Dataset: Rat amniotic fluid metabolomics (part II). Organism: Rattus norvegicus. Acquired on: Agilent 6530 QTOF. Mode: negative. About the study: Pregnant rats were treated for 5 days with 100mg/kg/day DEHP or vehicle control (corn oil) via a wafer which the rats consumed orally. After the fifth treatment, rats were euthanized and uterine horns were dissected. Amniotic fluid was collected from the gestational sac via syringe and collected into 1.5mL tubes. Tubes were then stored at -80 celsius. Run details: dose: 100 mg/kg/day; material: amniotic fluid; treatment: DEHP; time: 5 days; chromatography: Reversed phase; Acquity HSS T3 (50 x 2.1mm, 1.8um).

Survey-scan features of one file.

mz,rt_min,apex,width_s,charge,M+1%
425.266,23.07,2.5e3,3,1,28
487.234,23.07,1.1e3,4,-,-
446.904,23.07,9.5e2,11,-,-
192.928,23.08,2.4e3,19,-,-
201.888,23.08,2.1e3,12,-,-
205.840,23.09,2.2e3,9,-,-
172.869,23.09,1.5e3,15,-,-
385.194,23.09,1.2e3,5,-,-
304.913,23.10,2.3e3,14,-,-
138.895,23.10,2.2e3,13,-,-
174.870,23.10,9.7e2,16,-,-
440.887,23.11,1.8e3,13,-,-
414.890,23.11,1.1e3,5,-,-
260.908,23.11,9.7e2,14,-,-
227.201,23.12,2.4e3,15,-,-
198.931,23.12,1.3e3,15,-,-
171.138,23.12,1.8e3,14,-,-
403.167,23.12,1.3e3,2,-,-
482.876,23.12,1.0e3,14,-,-
207.836,23.13,2.6e3,7,-,-
203.885,23.13,1.4e3,10,-,-
113.989,23.15,9.6e2,8,-,-
585.165,23.16,1.1e3,6,-,-
471.188,23.17,2.8e3,6,1,24
855.450,23.17,1.6e3,3,1,55
509.111,23.17,1.1e3,6,-,-
555.210,23.17,1.1e3,5,-,-
461.168,23.17,1.0e3,4,-,-
428.188,23.17,4.7e3,4,-,-
957.742,23.17,3.5e3,3,1,55
409.208,23.17,3.0e3,3,-,-
787.463,23.17,2.9e3,4,-,-
409.137,23.17,2.8e3,3,1,34
907.727,23.17,2.7e3,3,1,68
487.227,23.17,2.7e3,5,-,-
440.157,23.17,2.7e3,4,-,-
889.756,23.17,2.5e3,3,1,62
666.455,23.17,2.5e3,3,-,-
429.193,23.17,2.5e3,4,1,29
415.131,23.17,2.3e3,4,-,-
398.216,23.17,2.0e3,5,-,-
725.492,23.17,2.0e3,3,-,-
499.175,23.17,2.0e3,4,-,-
442.158,23.17,1.8e3,3,-,-
781.447,23.17,1.7e3,4,1,48
663.429,23.17,1.7e3,3,-,-
448.190,23.17,1.4e3,4,-,-
641.454,23.17,1.3e3,4,-,-
849.432,23.17,1.2e3,4,1,53
647.478,23.17,1.2e3,3,-,-
688.451,23.17,1.1e3,2,1,62
397.238,23.17,1.1e3,6,-,-
737.446,23.17,1.1e3,4,1,65
458.219,23.17,1.0e3,6,-,-
777.440,23.17,1.0e3,3,1,55
715.465,23.17,9.6e2,3,-,-
409.140,23.18,2.8e3,4,1,34
543.178,23.18,2.4e3,4,1,30
567.535,23.18,2.1e3,3,1,34
381.192,23.18,2.1e3,3,-,-
709.456,23.18,2.0e3,3,1,46
498.144,23.18,1.8e3,3,-,-
418.159,23.18,1.7e3,4,-,-
895.773,23.18,1.4e3,3,1,61
477.198,23.18,1.4e3,4,-,-
932.753,23.18,1.4e3,3,1,58
400.185,23.18,1.3e3,3,-,-
420.160,23.18,1.3e3,4,-,-
438.197,23.18,1.1e3,3,-,-
450.185,23.18,1.1e3,4,-,-
755.413,23.18,1.1e3,4,-,-
805.425,23.18,1.0e3,3,1,58
446.190,23.19,3.1e3,5,-,-
437.198,23.19,2.4e3,4,-,-
393.271,23.19,2.3e3,4,1,28
507.114,23.19,1.5e3,4,-,-
708.463,23.19,1.4e3,4,-,-
917.420,23.19,1.0e3,4,-,-
435.197,23.19,9.4e2,4,-,-
549.196,23.20,3.6e3,5,-,-
470.198,23.20,2.6e3,5,-,-
425.160,23.20,2.5e3,5,-,-
481.328,23.20,2.4e3,12,1,34
517.147,23.20,2.1e3,5,-,-
611.168,23.20,1.7e3,6,-,-
539.168,23.20,1.3e3,4,-,-
542.167,23.20,1.1e3,4,-,-
711.175,23.21,3.5e3,3,1,57
617.185,23.21,2.1e3,5,1,38
679.157,23.21,1.4e3,4,1,34
653.154,23.21,1.2e3,6,-,-
369.241,23.22,1.2e3,10,-,-
615.202,23.22,1.2e3,4,-,-
643.277,23.22,4.1e3,4,1,42
583.256,23.22,3.9e3,3,1,52
581.241,23.22,3.7e3,4,1,44
297.127,23.22,2.1e3,4,-,-
605.238,23.22,1.8e3,3,-,-
665.249,23.22,1.2e3,2,-,-
207.924,23.23,1.6e3,6,-,-
